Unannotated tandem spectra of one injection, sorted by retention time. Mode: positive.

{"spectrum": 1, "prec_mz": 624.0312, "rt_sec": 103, "peak_list": [[477.9878,6],[540.0045,13],[558.0135,4],[622.0289,100]]}

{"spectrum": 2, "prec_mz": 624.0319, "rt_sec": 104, "peak_list": [[477.9881,5],[540.0051,12],[558.0147,4],[622.0289,100]]}

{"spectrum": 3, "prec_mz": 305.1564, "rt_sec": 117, "peak_list": [[112.0484,12],[136.0617,12],[137.0699,13],[148.9785,13],[151.1442,11],[163.8923,13],[164.0552,12],[169.0420,10],[170.9858,12],[173.8595,10],[179.0559,11],[184.1533,12],[196.0435,12],[200.8654,11],[200.9330,11],[207.1110,10],[208.8782,13],[217.0978,10],[231.0542,12],[235.0933,12],[245.0607,10],[260.9001,14],[261.1281,11],[263.9075,13],[277.8827,12],[290.7726,11],[290.8845,12],[305.1558,100]]}

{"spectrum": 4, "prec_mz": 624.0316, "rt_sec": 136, "peak_list": [[477.9876,5],[540.0043,12],[622.0287,100]]}

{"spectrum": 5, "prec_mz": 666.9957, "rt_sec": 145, "peak_list": [[289.9429,4],[457.9867,4],[481.7011,5],[540.0035,10],[558.0159,4],[602.0223,4],[622.0262,100],[623.0294,12]]}

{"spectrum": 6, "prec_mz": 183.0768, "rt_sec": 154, "peak_list": [[95.0360,12],[97.0228,10],[97.9680,100],[98.9353,11],[98.9603,21],[100.9325,13],[100.9908,33],[101.9473,17],[113.9636,45],[115.0050,11],[116.9229,11],[117.0369,11],[118.9427,23],[126.0430,11],[134.9418,13],[139.0521,23],[140.9536,13],[143.0016,25],[144.0067,12],[145.0164,50],[158.9125,19],[159.0077,11],[160.0521,12],[161.0697,15],[162.0627,12],[162.9064,10],[163.0239,36],[181.0367,11]]}

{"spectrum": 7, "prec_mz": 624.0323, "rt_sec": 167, "peak_list": [[477.9882,5],[540.0046,12],[558.0147,4],[622.0289,100]]}

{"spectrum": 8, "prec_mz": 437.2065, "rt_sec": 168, "peak_list": [[110.0698,61],[120.0781,20],[129.0990,41],[136.0742,16],[143.0807,16],[150.0587,47],[154.1034,15],[155.0878,13],[157.1485,14],[158.0930,15],[167.0899,17],[173.1274,100],[185.0934,20],[185.1285,22],[186.0919,12],[189.0906,14],[191.1154,14],[195.0846,43],[201.1228,19],[219.0780,21],[237.0896,39],[258.1144,13],[262.1700,14],[271.1447,16],[293.1537,13],[338.2005,14],[369.8785,14],[390.8338,13]]}

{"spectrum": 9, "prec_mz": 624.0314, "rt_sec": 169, "peak_list": [[477.9887,5],[540.0042,10],[622.0289,100]]}

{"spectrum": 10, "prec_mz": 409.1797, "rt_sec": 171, "peak_list": [[80.9758,5],[81.9320,5],[96.0425,5],[102.0598,5],[120.0793,11],[127.0931,6],[129.1028,12],[136.0701,6],[141.0995,5],[159.0853,8],[167.0853,8],[168.1181,5],[180.0068,5],[182.0753,6],[187.0873,5],[213.0837,6],[215.0642,5],[228.1147,5],[233.0787,5],[306.9496,5],[308.0161,5],[316.8085,5],[321.1232,6],[341.2592,5],[342.2414,5],[355.1831,5],[359.2433,8],[409.1809,100]]}

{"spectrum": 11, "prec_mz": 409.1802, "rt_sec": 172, "peak_list": [[75.0376,10],[110.0698,15],[114.9645,10],[115.0860,10],[115.9534,11],[120.0788,24],[129.0997,25],[130.0648,10],[130.0871,11],[131.9727,12],[147.1085,15],[149.0620,10],[170.1214,10],[174.9779,10],[185.1107,10],[195.0852,12],[207.0538,10],[216.1014,10],[222.1379,10],[266.1445,10],[267.1010,10],[304.8635,10],[323.2312,10],[341.2285,10],[347.1929,10],[352.9612,10],[359.2151,10],[409.1830,100]]}

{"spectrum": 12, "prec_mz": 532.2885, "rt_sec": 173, "peak_list": [[98.0614,6],[101.0882,6],[112.0866,8],[114.0676,6],[115.0865,6],[116.0683,10],[129.1014,10],[146.0634,7],[155.0836,10],[158.0919,20],[169.1287,10],[173.0951,9],[173.1269,12],[175.1185,38],[185.1288,10],[209.0971,6],[215.0982,6],[219.0921,6],[229.1284,29],[247.1580,7],[287.1390,17],[336.1508,17],[342.2129,12],[358.1798,7],[388.1425,7],[479.2828,6],[481.2736,6],[532.2870,100]]}

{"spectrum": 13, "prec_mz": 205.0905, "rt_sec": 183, "peak_list": [[95.0267,9],[97.0210,8],[100.9907,52],[104.0339,9],[112.9911,13],[115.0071,8],[116.9918,8],[117.0406,15],[123.0342,8],[126.0434,28],[128.0406,8],[139.0510,63],[139.0736,8],[141.0487,8],[143.0002,12],[145.0165,100],[145.0535,8],[146.0197,10],[148.0599,9],[160.0623,9],[161.0628,76],[163.0269,56],[174.0772,8],[181.0390,15],[183.0742,45],[189.0421,55],[190.0421,8],[193.0355,10]]}

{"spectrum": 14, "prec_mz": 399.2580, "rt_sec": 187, "peak_list": [[110.0705,26],[115.0852,13],[115.9584,100],[120.0778,18],[129.1011,31],[132.1007,22],[133.9702,49],[141.0993,59],[159.0941,25],[166.0652,15],[167.9996,22],[169.0977,58],[204.9741,14],[229.1518,20],[231.1709,18],[237.1124,15],[247.1228,20],[247.9299,25],[257.1892,14],[271.9334,22],[303.1378,14],[311.9488,15],[316.9685,22],[350.2221,14],[353.9497,15],[373.9676,25],[375.9622,25],[391.9743,14]]}

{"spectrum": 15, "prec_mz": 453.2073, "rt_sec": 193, "peak_list": [[80.0768,13],[110.0722,20],[113.0692,14],[127.0878,12],[129.1004,14],[136.0732,13],[138.1308,10],[143.1154,14],[169.0601,11],[169.0937,10],[169.1325,14],[170.0627,12],[171.1133,10],[183.1534,13],[195.0707,14],[197.1297,14],[200.1028,13],[215.1374,17],[218.1530,16],[225.1122,10],[227.1071,12],[229.1517,10],[271.1530,12],[284.9284,10],[287.1708,11],[300.1584,11],[305.1587,13],[453.2091,100]]}

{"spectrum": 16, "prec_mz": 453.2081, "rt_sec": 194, "peak_list": [[101.0722,13],[110.0743,13],[115.0849,8],[120.0787,11],[123.8911,8],[129.1003,30],[130.0865,7],[131.0705,7],[143.1161,7],[156.0838,7],[166.0626,13],[177.0613,7],[183.1496,11],[186.0838,9],[187.1098,8],[195.1131,11],[207.1122,8],[215.1328,10],[226.1197,9],[251.1127,8],[273.1482,16],[309.1344,7],[352.1735,8],[355.2431,9],[413.2265,8],[446.7050,8],[446.7345,8],[453.2064,100]]}

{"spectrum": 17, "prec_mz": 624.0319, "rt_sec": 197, "peak_list": [[475.9920,4],[477.9868,4],[540.0049,14],[558.0154,4],[622.0285,100]]}

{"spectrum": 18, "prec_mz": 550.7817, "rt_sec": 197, "peak_list": [[110.0738,28],[129.1024,75],[130.1031,18],[141.1070,17],[159.1130,100],[171.1107,19],[181.1062,17],[187.1057,41],[188.1131,20],[199.1033,21],[212.1023,37],[213.0489,15],[214.1169,18],[225.1045,17],[227.1091,15],[228.1079,16],[230.1478,26],[238.1157,19],[239.1494,16],[254.1540,20],[267.1044,18],[280.1339,15],[292.0919,18],[340.1948,18],[341.1740,17],[367.1899,16],[439.2693,15],[542.2722,17]]}

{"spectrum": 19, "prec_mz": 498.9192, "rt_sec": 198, "peak_list": [[110.0714,23],[120.0798,18],[129.0990,36],[130.1001,13],[159.0908,13],[163.0258,18],[166.0581,14],[174.0772,17],[189.0427,19],[209.1033,13],[213.0794,13],[226.1518,27],[233.0698,37],[243.1060,12],[251.0782,16],[257.1431,14],[277.0969,53],[295.1389,12],[321.1175,22],[322.1214,12],[346.1697,18],[351.1949,13],[365.1438,19],[368.1907,13],[373.1850,14],[409.1724,24],[453.2007,100],[454.2008,17]]}

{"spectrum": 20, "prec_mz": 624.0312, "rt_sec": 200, "peak_list": [[477.9876,6],[540.0042,10],[622.0288,100]]}

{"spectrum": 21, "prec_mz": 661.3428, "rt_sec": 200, "peak_list": [[129.1006,42],[155.0809,36],[167.0789,32],[169.1326,37],[173.0726,25],[197.1271,50],[199.1068,100],[201.0673,75],[226.1158,25],[227.1022,74],[239.1496,33],[240.1320,68],[241.1376,25],[248.1604,47],[250.1162,43],[268.1288,37],[323.1696,30],[326.1671,47],[367.1939,32],[376.2560,37],[385.1535,32],[408.2334,32],[408.7406,25],[427.1656,36],[468.1916,29],[485.2693,82],[485.7719,42],[486.2704,26]]}

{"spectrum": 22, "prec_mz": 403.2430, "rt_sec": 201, "peak_list": [[98.9591,27],[110.0705,68],[115.0869,22],[119.0461,23],[120.0795,100],[127.0857,22],[129.1012,85],[136.0791,42],[139.0880,31],[147.1156,29],[155.0796,21],[159.0104,23],[173.1265,24],[181.1352,23],[197.1261,25],[199.1062,22],[201.0966,22],[216.1413,43],[227.1037,49],[230.1512,36],[244.1653,31],[246.1397,20],[248.1614,44],[269.1104,26],[284.1238,38],[285.1544,23],[311.9476,21],[373.9651,20]]}

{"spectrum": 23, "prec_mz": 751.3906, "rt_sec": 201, "peak_list": [[98.0595,39],[129.1021,76],[155.0802,37],[169.0974,36],[197.1244,40],[199.1075,100],[201.0689,41],[209.0876,33],[227.1018,70],[254.1491,36],[257.1611,34],[268.1276,41],[284.1621,36],[298.1282,39],[326.1721,46],[358.2406,38],[385.1537,34],[385.2021,33],[468.2398,38],[484.2350,38],[504.3104,36],[540.0021,33],[543.8117,37],[572.3156,35],[612.3353,33],[620.8453,69],[729.9277,41],[751.3842,38]]}

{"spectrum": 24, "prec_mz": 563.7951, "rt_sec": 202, "peak_list": [[116.0707,40],[127.0862,41],[129.1006,100],[155.0810,67],[167.0784,33],[169.0955,48],[169.1321,32],[173.0731,44],[173.1286,31],[197.1276,45],[199.1077,62],[201.0673,59],[201.1229,25],[226.1175,40],[227.1024,97],[240.1324,53],[250.1171,25],[254.1457,29],[257.1610,41],[258.1432,46],[268.1292,33],[275.1717,34],[323.1710,31],[326.1680,32],[427.1646,31],[468.1876,24],[516.2612,25],[526.2315,28]]}

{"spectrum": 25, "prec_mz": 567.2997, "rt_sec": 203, "peak_list": [[120.0790,33],[129.1017,100],[131.0541,28],[136.0744,64],[141.1024,76],[155.0804,77],[169.0952,63],[169.1331,50],[173.1294,45],[181.0920,39],[197.1276,56],[199.1065,68],[201.0679,54],[227.1008,84],[250.1180,34],[252.1335,34],[254.1502,38],[257.1588,32],[258.1447,41],[268.1289,34],[275.1683,38],[285.0222,28],[312.1527,37],[326.1677,45],[427.1640,45],[468.1901,32],[504.3034,31],[527.2296,28]]}

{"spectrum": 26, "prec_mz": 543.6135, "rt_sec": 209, "peak_list": [[127.0484,27],[129.1016,73],[147.1101,20],[159.0907,22],[161.0936,15],[171.1126,14],[173.0564,18],[183.1150,16],[185.0907,42],[201.1230,27],[213.0869,47],[226.1547,100],[227.1559,14],[246.1814,14],[256.1277,17],[284.1248,36],[285.1283,17],[286.1388,17],[303.1095,17],[306.1418,15],[325.2242,25],[355.1946,15],[383.1930,23],[436.1787,17],[438.2328,17],[453.1966,24],[471.3288,24],[497.2256,59]]}

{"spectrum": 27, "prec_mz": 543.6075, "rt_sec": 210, "peak_list": [[104.0525,16],[127.0486,39],[129.0992,42],[130.0834,14],[171.1105,14],[173.0526,19],[185.0890,29],[187.0699,15],[199.1028,14],[201.1205,30],[213.0834,88],[226.1508,100],[246.1779,14],[252.0917,13],[277.0904,16],[284.1196,46],[285.1250,19],[286.1333,13],[303.1066,18],[306.1400,18],[314.1341,14],[325.2175,12],[355.1875,15],[383.1870,17],[436.1762,13],[471.3214,27],[472.3233,13],[497.2182,67]]}

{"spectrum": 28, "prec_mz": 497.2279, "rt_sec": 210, "peak_list": [[110.0694,7],[120.0791,6],[129.1000,17],[132.0832,4],[136.0737,7],[156.0083,4],[173.0671,5],[175.0686,5],[182.0481,4],[185.0917,5],[195.1130,7],[201.0634,5],[219.0737,5],[226.1142,4],[228.1003,5],[230.1496,4],[258.1069,5],[297.1905,4],[299.1057,5],[307.2180,4],[318.0496,5],[329.2095,6],[330.9213,5],[358.9865,4],[375.1573,5],[426.2573,4],[495.2299,4],[497.2267,100]]}

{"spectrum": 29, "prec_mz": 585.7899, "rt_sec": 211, "peak_list": [[102.0536,38],[116.0728,38],[129.0998,100],[130.1029,27],[136.0742,29],[147.1101,26],[155.0796,45],[157.0940,28],[169.0961,30],[171.1104,33],[174.1304,28],[187.1399,27],[198.1197,28],[199.1080,30],[201.0730,26],[209.0892,30],[226.1089,31],[226.1528,26],[227.0976,59],[230.1496,37],[241.1332,27],[250.1114,42],[256.1235,32],[272.1204,33],[326.1609,26],[343.2236,28],[370.6955,43],[557.9991,37]]}

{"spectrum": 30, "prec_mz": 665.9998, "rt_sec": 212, "peak_list": [[110.0704,19],[129.1004,28],[155.0810,22],[175.0674,13],[197.1254,22],[199.1047,32],[202.1140,16],[227.0983,19],[228.1015,17],[240.1340,16],[241.1147,13],[248.1592,24],[250.1165,15],[268.1232,27],[272.1588,17],[376.2450,21],[415.7289,18],[420.2174,15],[427.1624,16],[438.2310,15],[466.2289,13],[492.7611,38],[493.2628,19],[512.2314,13],[519.3078,14],[567.2482,25],[622.0191,100],[623.0209,20]]}

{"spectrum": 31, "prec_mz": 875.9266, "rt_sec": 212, "peak_list": [[129.0992,29],[155.0801,20],[169.0945,17],[169.1319,38],[197.1267,54],[201.0668,17],[204.0802,17],[227.1000,44],[228.1011,23],[275.1688,20],[285.0194,17],[306.9993,52],[308.9928,25],[326.1677,40],[400.2129,18],[418.2243,23],[427.1597,15],[586.3076,15],[595.2765,15],[613.3127,20],[713.3452,21],[713.8475,18],[740.3840,48],[741.3817,25],[826.3898,17],[841.4286,16],[842.4266,15],[875.9238,100]]}

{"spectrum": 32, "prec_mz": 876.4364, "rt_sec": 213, "peak_list": [[126.0568,13],[156.0103,11],[173.0699,13],[197.1301,24],[199.1050,12],[209.0914,13],[212.1071,12],[226.1182,13],[227.1005,21],[229.1104,13],[257.1596,17],[258.1458,20],[275.1791,15],[298.1797,13],[307.0009,100],[308.0061,31],[308.9983,44],[324.1583,12],[326.1745,22],[427.1602,15],[526.2296,12],[613.3240,20],[686.3135,17],[740.3900,23],[741.3975,13],[826.9234,12],[841.4429,18],[876.4355,41]]}

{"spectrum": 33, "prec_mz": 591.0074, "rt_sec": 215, "peak_list": [[306.9991,100],[307.9993,17],[308.9953,31],[309.9979,5]]}

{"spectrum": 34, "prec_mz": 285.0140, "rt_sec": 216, "peak_list": [[92.0470,17],[108.0416,100],[109.0439,5],[130.0132,10],[156.0073,79],[157.0101,5]]}

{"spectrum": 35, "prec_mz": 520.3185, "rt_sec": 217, "peak_list": [[110.0707,7],[116.0669,7],[120.0763,6],[127.0834,5],[129.0976,20],[131.0683,12],[133.0822,100],[134.0849,7],[136.0705,10],[169.0957,8],[175.0914,6],[177.1078,50],[178.1112,12],[186.1194,6],[192.0734,6],[193.0942,5],[201.1174,5],[221.1311,11],[226.1495,5],[227.0959,6],[229.1121,10],[265.1572,10],[309.1790,6],[371.2170,8],[415.2424,7],[433.2066,5],[503.2912,17],[520.3180,8]]}

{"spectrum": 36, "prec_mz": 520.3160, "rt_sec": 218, "peak_list": [[110.0663,7],[120.0760,9],[124.1021,5],[129.0982,21],[131.0628,7],[133.0816,100],[134.0850,6],[135.0893,6],[136.0726,6],[141.0599,6],[171.1118,6],[175.0913,5],[177.1057,61],[178.1103,11],[183.1119,6],[186.0815,6],[197.1225,8],[221.1322,19],[225.1156,5],[226.1111,10],[226.1412,7],[265.1595,14],[268.1205,7],[283.1655,7],[327.1903,5],[340.1532,5],[460.2682,5],[503.2870,24]]}

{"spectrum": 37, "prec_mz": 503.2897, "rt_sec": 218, "peak_list": [[89.0573,19],[99.0530,20],[110.0684,30],[120.0760,21],[129.0975,45],[133.0808,100],[158.0868,18],[169.0912,16],[173.1259,22],[175.1152,16],[177.1070,28],[183.1385,17],[185.1596,19],[197.1224,28],[209.1341,19],[221.1386,22],[226.1113,20],[227.0928,27],[237.1287,26],[240.1233,16],[244.1163,20],[245.0675,19],[246.1204,16],[247.1320,22],[260.0870,25],[331.1427,20],[349.1891,19],[497.2182,16]]}

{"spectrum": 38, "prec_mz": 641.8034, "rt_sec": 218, "peak_list": [[120.0614,15],[127.0803,16],[129.0985,100],[155.0739,36],[182.0860,18],[183.1415,16],[198.1154,20],[199.1026,34],[199.1374,24],[209.0861,18],[210.1516,23],[213.1152,28],[216.0875,19],[216.1312,44],[227.0961,41],[239.1431,15],[256.1550,31],[258.0794,16],[297.1843,22],[315.1915,40],[326.1669,20],[354.2078,17],[377.1442,23],[481.2250,23],[498.2512,18],[523.2760,16],[540.2929,16],[602.0042,33]]}

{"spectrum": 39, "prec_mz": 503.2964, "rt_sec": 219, "peak_list": [[102.0513,12],[110.0668,29],[116.0675,10],[117.0875,10],[120.0783,18],[126.0578,9],[129.0994,28],[133.0838,100],[134.0855,17],[140.0837,10],[141.0641,12],[141.0995,11],[157.1303,9],[160.0904,13],[166.0834,11],[175.0670,12],[175.0960,11],[177.1083,76],[181.0575,15],[185.1633,18],[187.1375,13],[196.1436,9],[201.0875,15],[212.1043,10],[246.0738,9],[256.1230,10],[274.1146,9],[362.2018,11]]}

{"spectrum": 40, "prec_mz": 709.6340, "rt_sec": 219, "peak_list": [[102.0539,11],[106.0477,17],[129.0999,100],[130.0476,6],[130.1017,7],[183.1454,11],[185.0879,10],[201.0829,6],[209.0881,6],[213.0823,21],[215.1347,6],[216.1302,10],[217.0772,12],[222.1187,6],[226.1140,28],[240.1297,18],[244.1243,18],[258.1026,6],[258.1399,8],[313.1798,8],[344.1196,7],[373.1626,5],[386.1974,5],[415.1555,6],[442.2195,5],[544.1956,8],[585.2384,8],[656.3444,5]]}

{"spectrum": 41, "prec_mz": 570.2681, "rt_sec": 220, "peak_list": [[110.0677,35],[120.0781,77],[129.1005,32],[139.0488,17],[146.0558,20],[157.0604,17],[163.0498,21],[173.0326,17],[173.1211,15],[176.8970,14],[177.0984,100],[178.1034,16],[185.1212,18],[186.1226,15],[191.0433,15],[199.1030,22],[204.1319,21],[205.0910,31],[213.0521,14],[226.1517,14],[229.0915,14],[261.1475,20],[290.0892,14],[313.1931,15],[318.1699,52],[361.1147,17],[406.1286,20],[417.2381,20]]}

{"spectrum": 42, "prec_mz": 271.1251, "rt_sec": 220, "peak_list": [[100.9902,37],[108.0308,11],[119.0005,20],[126.0396,21],[139.0506,30],[142.9971,15],[145.0146,47],[161.0605,47],[163.0243,51],[164.9956,20],[174.0677,20],[176.9684,12],[181.0375,19],[183.0787,23],[189.0397,65],[196.0834,22],[207.0492,52],[208.0498,12],[227.0960,60],[228.1049,12],[230.9114,12],[230.9567,13],[233.0645,100],[234.0670,26],[240.0984,12],[249.1101,31],[251.0770,60],[271.1244,53]]}

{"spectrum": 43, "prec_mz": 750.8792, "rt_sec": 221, "peak_list": [[110.0710,52],[120.0804,91],[129.1020,53],[146.0926,32],[156.0757,90],[195.1131,32],[226.1181,41],[240.0982,67],[257.1240,38],[259.0848,38],[313.1535,37],[323.1725,30],[338.1334,33],[355.1600,37],[356.1368,100],[368.1527,33],[420.2246,31],[452.2127,72],[456.7144,49],[457.7109,46],[485.1794,29],[496.2115,56],[549.2648,32],[557.2910,40],[582.2944,27],[590.8029,33],[595.2844,32],[748.3733,50]]}

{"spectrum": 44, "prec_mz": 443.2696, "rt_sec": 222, "peak_list": [[110.0677,18],[129.1016,100],[130.0849,18],[136.0744,15],[140.0701,49],[143.1182,48],[147.1105,11],[167.0808,11],[171.1115,21],[173.1262,32],[184.1070,9],[185.0929,10],[194.0925,11],[201.1221,10],[202.1228,11],[212.1001,15],[228.1320,30],[242.1828,19],[256.1644,11],[262.1371,32],[266.1538,10],[272.1534,10],[285.1359,9],[299.2118,19],[311.1694,15],[327.2016,14],[382.2036,10],[432.2428,14]]}

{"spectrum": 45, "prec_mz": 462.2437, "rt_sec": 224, "peak_list": [[102.0551,16],[110.0714,100],[120.0794,24],[129.1004,28],[134.0451,29],[166.0568,17],[171.1120,29],[188.0719,16],[197.1270,24],[199.1050,17],[209.1395,29],[210.1405,16],[216.1326,15],[229.1118,15],[233.1386,17],[237.1335,34],[239.1075,23],[241.1317,17],[250.1547,18],[289.1718,22],[339.1883,16],[348.1678,20],[348.2005,38],[351.2197,15],[366.1813,17],[421.2549,18],[447.2675,22],[449.2522,37]]}

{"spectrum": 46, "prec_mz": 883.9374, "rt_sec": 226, "peak_list": [[147.1130,19],[169.1338,38],[197.1273,66],[199.1070,40],[201.0677,31],[227.1027,72],[272.1596,25],[290.1699,23],[308.1544,15],[323.1710,17],[326.1701,63],[327.1743,19],[427.1632,23],[486.2516,15],[526.2302,15],[601.3122,20],[621.3176,21],[668.3105,16],[686.3157,17],[720.8544,34],[721.3531,33],[721.8535,27],[755.3887,61],[756.3958,25],[833.8994,18],[834.3998,21],[856.4377,18],[883.9418,100]]}

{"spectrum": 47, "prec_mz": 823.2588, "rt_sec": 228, "peak_list": [[102.0525,9],[120.0813,11],[129.1017,100],[130.1048,14],[171.1126,8],[185.0903,11],[185.1279,7],[187.0717,12],[187.1402,7],[199.1060,7],[207.1133,12],[209.0932,7],[213.0873,18],[215.1367,6],[226.1188,27],[230.1492,8],[240.1342,12],[244.1276,36],[245.1293,6],[318.1107,5],[327.2000,10],[341.1797,8],[456.2431,6],[530.1882,14],[569.2532,10],[592.3082,8],[719.4022,6],[757.3123,6]]}

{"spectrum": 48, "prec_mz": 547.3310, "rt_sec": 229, "peak_list": [[102.0559,21],[110.0715,28],[120.0786,50],[129.1012,83],[130.0853,20],[133.0851,100],[136.0737,19],[141.0996,20],[156.0744,20],[157.0956,20],[169.0989,18],[171.1118,22],[177.1098,46],[197.1280,24],[200.1394,23],[207.1116,32],[208.1146,18],[213.0842,43],[219.1161,21],[226.1159,20],[227.1050,24],[231.1245,19],[240.1275,17],[253.0954,21],[359.1880,19],[456.2177,18],[483.4743,18],[545.2983,20]]}

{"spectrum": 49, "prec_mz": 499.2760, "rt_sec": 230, "peak_list": [[110.0708,43],[120.0784,14],[127.0828,16],[129.1017,69],[132.1021,33],[136.0745,11],[145.0969,11],[164.1173,21],[166.0608,55],[167.1188,13],[183.1107,11],[185.0908,11],[187.0683,12],[199.1069,26],[203.1393,14],[209.1360,28],[220.1077,35],[223.1551,14],[227.1008,31],[237.1343,100],[238.1379,19],[240.1304,20],[251.1477,34],[258.1400,12],[350.2177,29],[352.1924,15],[356.1451,14],[451.2608,30]]}

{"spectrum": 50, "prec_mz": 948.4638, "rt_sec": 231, "peak_list": [[129.1021,36],[133.0603,31],[143.1126,18],[159.0747,20],[171.1140,18],[173.0952,19],[199.1101,19],[201.0684,17],[203.1051,19],[227.0663,31],[234.0918,18],[244.1647,17],[245.0766,34],[288.1207,30],[298.1039,16],[298.1403,19],[301.1508,20],[316.1142,100],[329.1771,17],[357.1752,18],[387.1485,56],[388.1675,25],[502.1824,22],[573.3148,17],[586.0063,17],[738.3340,17],[814.4225,17],[912.7817,17]]}

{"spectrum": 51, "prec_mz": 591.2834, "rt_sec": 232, "peak_list": [[104.0537,22],[110.0705,81],[111.0723,19],[129.1031,52],[132.1010,37],[136.0739,20],[167.0818,32],[184.1075,27],[202.0839,16],[203.1417,17],[209.1031,26],[209.1403,24],[212.1018,51],[237.1319,28],[238.1170,33],[239.1140,19],[258.1421,16],[283.1377,24],[308.1703,100],[309.1737,37],[351.2018,17],[352.1600,19],[397.2041,26],[407.2377,33],[414.2303,27],[467.1854,31],[522.2579,27],[538.2191,31]]}

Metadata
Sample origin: Homo sapiens
Mass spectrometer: maXis
Preparation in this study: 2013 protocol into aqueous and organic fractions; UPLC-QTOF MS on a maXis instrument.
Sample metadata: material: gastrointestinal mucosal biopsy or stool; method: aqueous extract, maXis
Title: Human dataset
Tags: Human, Gastrointestinal tract
Repository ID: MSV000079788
